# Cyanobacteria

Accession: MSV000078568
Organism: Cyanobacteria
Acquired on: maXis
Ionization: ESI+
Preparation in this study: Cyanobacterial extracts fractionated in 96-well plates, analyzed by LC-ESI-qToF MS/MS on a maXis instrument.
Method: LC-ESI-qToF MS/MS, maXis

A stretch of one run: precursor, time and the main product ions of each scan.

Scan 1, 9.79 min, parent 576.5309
574.872	36
574.404	80
574.352	39
573.904	100
573.484	32
573.393	49
565.905	45
542.875	57
528.827	32
505.368	38
457.298	33
439.252	44
415.320	32
376.907	34
375.201	45
372.159	36
362.935	49
309.121	38
294.855	34
284.298	34
253.183	34
238.903	40
226.955	74
185.099	32
184.072	39
179.141	34
177.109	38
162.984	41

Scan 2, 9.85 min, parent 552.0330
550.349	46
549.365	35
543.880	75
543.368	46
535.389	35
528.839	38
519.034	35
518.327	42
506.557	41
504.495	39
492.552	100
483.035	40
481.261	40
479.007	43
422.397	38
417.219	41
416.070	41
410.476	42
379.917	40
342.194	35
340.360	74
333.181	36
272.194	34
270.309	37
243.935	40
221.143	40
210.117	44
145.097	38

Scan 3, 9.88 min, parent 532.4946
530.566	70
530.525	66
530.376	84
529.874	98
529.842	91
529.810	64
529.541	96
522.380	100
498.897	64
489.802	70
485.351	79
483.367	73
462.846	63
459.359	75
451.127	70
443.364	89
441.351	68
413.796	79
395.720	87
320.188	89
302.180	93
273.146	77
254.143	96
228.954	75
226.955	80
211.119	100
175.128	71
146.098	77

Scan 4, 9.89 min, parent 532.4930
530.896	45
530.516	46
530.380	100
529.879	100
529.440	45
529.383	85
529.174	42
521.869	41
512.382	47
483.355	41
463.203	42
459.343	46
430.914	77
401.307	49
397.301	56
395.217	48
362.927	67
337.104	48
336.765	42
336.246	42
315.244	53
298.164	45
270.977	45
254.141	48
226.948	88
158.965	47
139.151	53
107.083	44

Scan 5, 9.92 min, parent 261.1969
259.320	25
259.280	100
259.132	22
259.082	25
258.292	21
241.112	28
219.094	21
215.884	25
214.081	31
204.081	22
194.981	30
188.979	36
180.983	23
149.062	38
142.979	22
131.048	27
124.986	30
102.063	25

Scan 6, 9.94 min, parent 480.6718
478.798	54
478.521	56
478.393	64
478.239	60
477.415	67
477.354	56
466.212	71
464.851	64
443.829	57
424.117	60
396.857	54
381.292	69
372.177	100
369.006	57
364.870	51
342.890	54
335.145	56
322.217	65
317.247	62
302.779	65
282.315	50
272.943	62
254.283	61
251.994	53
242.295	86
235.128	61
226.948	72
192.168	57

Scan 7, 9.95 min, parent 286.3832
284.295	100
268.305	43
251.192	54
242.127	49
220.939	48
191.182	59
187.080	47
147.028	42
145.100	57
129.051	60
117.086	61
114.973	51
95.083	43

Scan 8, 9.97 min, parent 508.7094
507.131	68
506.557	81
506.520	65
506.350	67
505.385	46
499.348	61
492.536	54
478.241	52
464.519	47
455.105	50
450.781	46
447.791	52
442.887	47
379.026	51
375.206	54
373.209	45
336.757	48
284.304	57
280.199	51
254.146	100
235.122	48
226.996	54
210.117	82
184.893	47
177.111	52
175.991	52
161.997	64
95.978	48

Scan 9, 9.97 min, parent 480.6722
478.529	52
477.415	52
457.285	53
441.284	58
419.173	61
381.307	51
282.314	51
256.301	49
228.265	100
214.247	58
209.074	51
167.038	51

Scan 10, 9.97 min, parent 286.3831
284.323	100
284.298	98
220.933	44
201.189	47
178.170	60
156.098	59
148.155	58

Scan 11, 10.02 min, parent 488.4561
486.504	60
486.368	85
485.795	85
485.327	88
485.277	69
477.842	100
452.663	77
441.752	62
421.886	75
410.476	57
341.245	65
288.914	57
226.955	72
191.061	55
173.070	69
173.023	54

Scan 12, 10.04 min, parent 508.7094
506.564	91
506.381	88
505.377	88
505.313	57
500.165	57
492.537	61
469.811	59
467.812	58
465.379	58
464.530	57
453.825	65
446.340	64
445.323	73
442.158	61
429.312	62
408.312	64
406.298	59
405.321	85
403.328	74
395.059	61
372.300	57
369.843	59
316.202	59
308.885	100
253.306	76
158.968	64
116.079	59
102.948	88

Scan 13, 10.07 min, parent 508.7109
506.530	94
506.391	34
505.368	56
496.413	51
492.559	59
464.524	40
463.297	69
449.064	53
442.289	53
439.155	43
434.320	50
420.376	53
398.282	57
378.763	59
372.163	61
329.241	60
308.897	51
306.896	63
256.302	100
254.280	57
247.128	50
240.267	60
214.137	60
209.034	50
185.896	81
99.114	59

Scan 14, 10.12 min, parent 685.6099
683.430	100
667.391	17
657.415	21
651.507	18
615.555	20
608.943	19
608.874	19
573.765	19
547.818	17
544.141	19
532.847	21
530.310	17
516.793	18
441.214	18
432.853	17
430.915	18
362.925	22
353.064	22
336.915	19
325.103	17
324.888	18
289.285	20
285.003	23
284.905	20
282.278	17
226.951	59
210.905	17
133.984	23

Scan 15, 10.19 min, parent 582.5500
579.630	52
575.864	55
572.388	65
554.390	70
551.830	55
551.350	73
548.349	56
544.549	58
536.573	57
515.893	61
498.898	100
492.554	56
480.445	57
472.904	61
443.889	71
379.916	68
344.329	55
320.331	53
301.717	81
301.211	78
283.265	60
276.091	58
242.913	78
226.950	91
214.154	78
185.131	71
158.965	53
154.074	74

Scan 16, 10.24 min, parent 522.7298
520.586	100
488.848	35
488.566	35
487.499	34
474.324	28
438.106	38
413.279	37
388.861	74
371.166	36
370.151	29
362.189	29
320.864	39
288.923	29
277.144	28
272.329	34
271.312	35
270.310	49
226.948	29
207.031	32
193.146	41
184.885	34
177.833	29

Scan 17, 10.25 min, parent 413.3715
411.472	100
411.302	57
410.476	76
375.437	30
372.163	28
371.162	62
339.260	28
302.150	31
301.137	28
266.022	26
239.950	27
237.165	31
235.123	32
220.934	28
214.120	24
158.991	32
124.095	27

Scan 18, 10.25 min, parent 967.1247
760.384	3
731.776	3
699.737	3
692.618	3
497.321	5
496.573	5
496.307	9
496.254	3
495.569	29
495.302	18
494.677	4
494.567	100
492.549	7
463.849	3
456.835	3
443.923	4
430.914	3
393.290	3
362.928	4
349.916	4
306.747	3
294.937	4
268.961	3
241.135	4
226.951	8
221.185	3
200.948	6
164.155	3

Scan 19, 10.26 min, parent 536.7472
533.366	4
521.418	3
517.314	3
513.326	3
498.322	3
497.306	6
496.301	49
495.837	4
495.300	100
491.818	3
489.112	3
453.783	3
446.332	3
430.906	3
404.969	3
397.877	3
332.928	3
320.880	3
282.322	3
282.286	4
270.313	3
268.941	3
226.950	7
200.958	6
162.954	3
143.950	4
134.998	4
125.131	3

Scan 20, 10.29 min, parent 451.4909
449.438	72
449.392	65
448.452	67
448.018	54
414.268	60
413.266	100
370.835	82
362.824	75
360.901	82
330.759	72
301.135	49
271.990	79
264.877	63
214.253	88
200.101	82
126.044	72

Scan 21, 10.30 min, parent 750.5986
747.846	7
737.647	4
713.598	4
713.387	6
712.379	27
711.378	63
710.380	49
709.378	100
708.774	6
704.781	4
697.368	4
696.170	4
695.337	4
693.355	9
683.435	4
654.313	5
618.754	4
573.635	4
548.842	4
508.579	5
508.175	4
437.180	4
388.842	4
349.041	4
292.889	4
226.947	7
191.030	4
141.091	4

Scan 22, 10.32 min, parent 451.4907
449.451	41
449.337	38
448.306	45
421.510	39
421.171	39
413.260	100
412.114	41
388.988	47
387.157	39
382.825	52
381.298	52
362.961	53
320.847	46
317.857	49
317.126	47
313.181	42
294.226	38
241.174	49
237.192	48
219.174	48
211.067	44
199.201	49
190.896	43
188.982	39
181.047	45
179.180	53
170.130	45
111.116	49

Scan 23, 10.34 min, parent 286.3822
284.345	6
284.294	100
284.056	5
283.738	6
267.058	6
230.870	6
223.895	5
217.047	6
148.997	5

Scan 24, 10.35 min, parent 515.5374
513.393	80
513.312	59
512.829	47
512.573	55
501.417	41
477.576	66
471.796	62
451.371	100
401.672	41
378.341	58
359.226	59
351.093	44
318.793	71
310.900	40
242.931	67
229.801	53
226.953	42
214.160	52
200.865	46

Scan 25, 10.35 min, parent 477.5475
475.418	61
475.324	55
475.196	60
444.295	100
440.211	74
437.390	56
428.406	65
398.985	65
389.161	79
388.212	69
369.190	61
284.328	79
281.206	68
277.214	74
270.313	58
227.959	63
226.951	86
181.201	68
140.063	63
135.113	58

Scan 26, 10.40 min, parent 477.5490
475.317	27
429.889	57
380.138	60
358.140	42
351.193	46
335.254	39
304.749	52
304.269	48
302.135	41
278.217	32
277.214	100
276.203	43
262.225	49
260.893	47
257.296	47
250.877	40
242.291	47
219.165	43
197.192	72
130.075	43
107.968	42
105.068	58

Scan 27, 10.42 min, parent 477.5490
475.313	100
474.325	63
411.110	52
390.843	71
389.181	49
371.142	67
313.009	53
278.222	53
277.222	71
270.314	48
253.101	81
242.278	60
228.275	64
226.947	63
221.185	52
197.192	62
158.968	59

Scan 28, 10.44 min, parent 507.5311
505.829	13
490.402	10
489.388	23
442.868	13
440.975	11
434.334	27
433.328	100
432.315	14
426.148	11
424.315	24
419.328	12
407.314	12
405.297	13
392.326	12
391.319	11
382.000	12
322.339	10
322.243	10
309.206	14
306.900	14
293.206	21
270.315	16
248.171	11
237.181	23
235.133	11
226.944	24
221.184	34
197.065	13

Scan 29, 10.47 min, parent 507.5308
505.368	15
489.390	44
434.330	28
433.325	55
405.293	23
390.303	14
381.294	15
365.296	13
364.292	31
363.283	27
361.234	15
312.186	27
309.206	17
307.236	13
306.890	13
294.209	16
281.206	13
280.197	27
279.192	17
270.308	18
238.188	14
237.181	15
235.127	27
226.949	14
223.131	20
222.191	21
221.187	100
209.114	22

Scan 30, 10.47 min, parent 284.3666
258.715	59
247.238	61
239.099	57
217.924	79
217.082	100
197.084	57
169.117	64
157.117	87
